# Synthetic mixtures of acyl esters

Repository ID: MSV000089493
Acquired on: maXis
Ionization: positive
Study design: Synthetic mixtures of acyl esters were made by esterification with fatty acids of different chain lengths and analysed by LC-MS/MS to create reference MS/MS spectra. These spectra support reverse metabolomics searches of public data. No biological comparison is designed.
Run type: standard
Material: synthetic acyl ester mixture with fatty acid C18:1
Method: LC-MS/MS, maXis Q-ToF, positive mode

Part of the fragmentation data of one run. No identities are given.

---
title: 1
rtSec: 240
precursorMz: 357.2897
peak_mz: [145.0836,340.2624,355.2823,146.0888,240.2318,172.0751,341.2691,214.2149,161.1080,155.0583,215.2203,285.0104,355.1065,155.1054]
int: [100,27,13,11,9,9,9,8,8,7,4,4,3,3]

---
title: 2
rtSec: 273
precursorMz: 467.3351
peak_mz: [407.2770,188.0700,408.2813,237.1441,251.1597,223.1294,293.2095,146.0615,465.3273,195.1006,159.0930,186.1146,307.2274,365.2368]
int: [100,53,30,28,26,17,13,12,12,11,9,9,8,7]

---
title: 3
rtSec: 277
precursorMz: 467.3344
peak_mz: [188.0706,159.0905,146.0578,465.3324,189.0739,205.0982,251.1670,181.0842,407.2771,202.1534,293.2115,237.1505,209.0819,147.0612]
int: [100,25,21,9,8,8,8,8,8,7,7,7,6,6]

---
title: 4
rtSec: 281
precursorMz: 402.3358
peak_mz: [164.0344,402.3392,234.1118,220.0962,149.1334,248.1307,163.1473,153.1282,262.1437,166.0870,290.1736,400.3096,384.2888,206.0787]
int: [100,76,28,23,21,19,14,14,12,11,10,10,9,9]

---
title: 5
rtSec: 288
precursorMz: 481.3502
peak_mz: [481.3492,421.2907,479.3300,237.1489,293.2098,478.3615,479.3650,251.1632,422.2976,324.3296,447.3523,267.1962,307.2266,322.2376]
int: [100,17,9,9,6,6,5,5,5,4,4,3,3,3]

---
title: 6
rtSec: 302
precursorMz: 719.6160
peak_mz: [377.3032,365.3031,378.3074,374.2746,373.2731,366.3067,375.2853,363.2855,379.3032,361.2736,376.3181]
int: [100,34,25,11,11,8,6,5,4,2,2]

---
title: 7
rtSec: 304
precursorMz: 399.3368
peak_mz: [145.0833,361.2712,382.3112,362.2759,256.2654,161.1076,383.3119,155.0600,327.2291,319.2241,282.2803,149.1319,363.2863,172.0737]
int: [100,69,26,14,11,11,8,7,7,7,7,5,5,4]

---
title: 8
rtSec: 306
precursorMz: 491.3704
peak_mz: [491.3712,321.2407,435.3057,489.3567,182.0795,488.3606,489.3250,255.1215,451.3108,322.2412,329.2046,231.0888,193.0825,287.1969]
int: [100,33,26,17,13,10,10,10,9,9,9,8,8,8]

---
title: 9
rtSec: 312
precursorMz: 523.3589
peak_mz: [523.3571,269.1363,391.2798,521.4000,155.0667,320.2583,351.2174,520.3648,463.3369,179.1023,281.1011,409.2880,197.0785,251.1215]
int: [100,79,20,10,8,7,7,7,6,5,5,5,5,5]

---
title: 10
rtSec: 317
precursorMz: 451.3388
peak_mz: [451.3385,449.3267,254.2473,409.2902,271.2736,209.0791,272.2750,154.1164]
int: [100,16,14,8,6,6,5,4]

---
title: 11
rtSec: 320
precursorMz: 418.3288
peak_mz: [416.3136,418.3294,180.1016,181.1052,416.4221,173.1153,150.0874,163.0736]
int: [100,50,24,7,3,3,3,2]

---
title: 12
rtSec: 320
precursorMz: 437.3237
peak_mz: [437.3239,223.1284,193.0818,149.1337,177.1618,237.1461,435.3176,325.2120,158.0570,434.3631,249.1861,235.0942,361.1988]
int: [100,16,6,6,5,5,5,5,5,5,5,4,4]
